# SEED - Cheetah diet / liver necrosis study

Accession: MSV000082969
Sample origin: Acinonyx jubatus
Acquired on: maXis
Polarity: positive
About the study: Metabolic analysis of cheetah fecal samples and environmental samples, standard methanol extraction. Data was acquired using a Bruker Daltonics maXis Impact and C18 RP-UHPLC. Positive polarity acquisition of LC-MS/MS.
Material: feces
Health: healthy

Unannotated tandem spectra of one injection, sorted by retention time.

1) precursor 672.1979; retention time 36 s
(267.0572,6%) (271.0884,9%) (309.0704,6%) (327.0826,19%) (340.1111,9%) (352.1131,17%) (386.1179,8%) (424.0970,34%) (425.0991,7%) (515.1609,24%) (516.1628,6%) (571.1494,12%) (644.1354,8%) (672.1950,100%)

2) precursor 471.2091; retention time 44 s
(132.0661,9%) (161.0719,4%) (195.0770,69%) (196.0797,9%) (223.0718,100%) (224.0758,14%) (232.1447,5%) (260.1387,4%) (294.1470,14%) (322.1374,9%)

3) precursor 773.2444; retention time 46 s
(327.0824,4%) (352.1100,6%) (372.1409,11%) (424.1013,11%) (441.1545,6%) (469.1562,5%) (487.1643,9%) (515.1588,4%) (516.1591,3%) (572.1713,3%) (616.2087,13%) (617.2091,5%) (672.1917,5%) (773.2448,100%)

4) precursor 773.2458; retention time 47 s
(217.0871,3%) (352.1106,5%) (372.1373,11%) (424.0962,6%) (425.1061,3%) (441.1548,7%) (469.1522,7%) (487.1638,8%) (572.1888,3%) (616.2120,13%) (617.2048,5%) (672.2076,7%) (755.2381,4%) (773.2434,100%)

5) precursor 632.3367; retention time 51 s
(70.0650,5%) (169.0628,5%) (173.1301,7%) (271.1766,11%) (288.2119,5%) (614.3140,9%) (632.3353,100%)

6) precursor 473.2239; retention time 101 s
(116.0701,7%) (144.0821,15%) (195.0768,62%) (223.0718,100%) (224.0729,6%) (294.1474,8%) (295.1485,5%) (322.1360,6%)

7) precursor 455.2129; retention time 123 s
(70.0674,5%) (72.0843,4%) (116.0720,13%) (120.0820,5%) (195.0767,70%) (196.0768,6%) (223.0712,100%) (224.0725,10%) (294.1466,17%) (322.1415,8%)

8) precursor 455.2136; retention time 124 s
(116.0719,8%) (122.0622,4%) (161.0706,7%) (195.0766,72%) (196.0805,11%) (223.0724,100%) (224.0748,11%) (294.1447,10%) (322.1383,8%)

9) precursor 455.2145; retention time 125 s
(116.0712,8%) (195.0772,65%) (196.0811,5%) (223.0722,100%) (224.0746,13%) (294.1452,7%) (322.1387,6%)

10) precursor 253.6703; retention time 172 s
(84.0819,19%) (86.0976,6%) (93.0459,5%) (97.0209,6%) (103.0560,6%) (107.0488,8%) (120.0815,100%) (121.0864,11%) (130.0849,13%) (132.9952,4%) (151.0095,5%) (209.0581,5%) (220.0496,5%) (227.0211,5%)

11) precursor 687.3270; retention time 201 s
(104.0532,25%) (136.0748,11%) (159.0587,18%) (189.0691,11%) (206.1181,17%) (231.1682,16%) (234.1138,17%) (261.1231,16%) (267.1160,29%) (268.1154,8%) (288.1348,10%) (293.0959,100%) (294.0989,11%) (392.1656,26%)

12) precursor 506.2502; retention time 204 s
(86.0979,9%) (120.0817,6%) (180.1036,18%) (196.0991,7%) (249.1235,39%) (289.1194,12%) (292.1170,11%) (307.1297,100%) (308.1340,21%) (334.1304,11%) (349.1386,34%) (350.1411,7%) (351.1553,63%) (352.1593,14%)
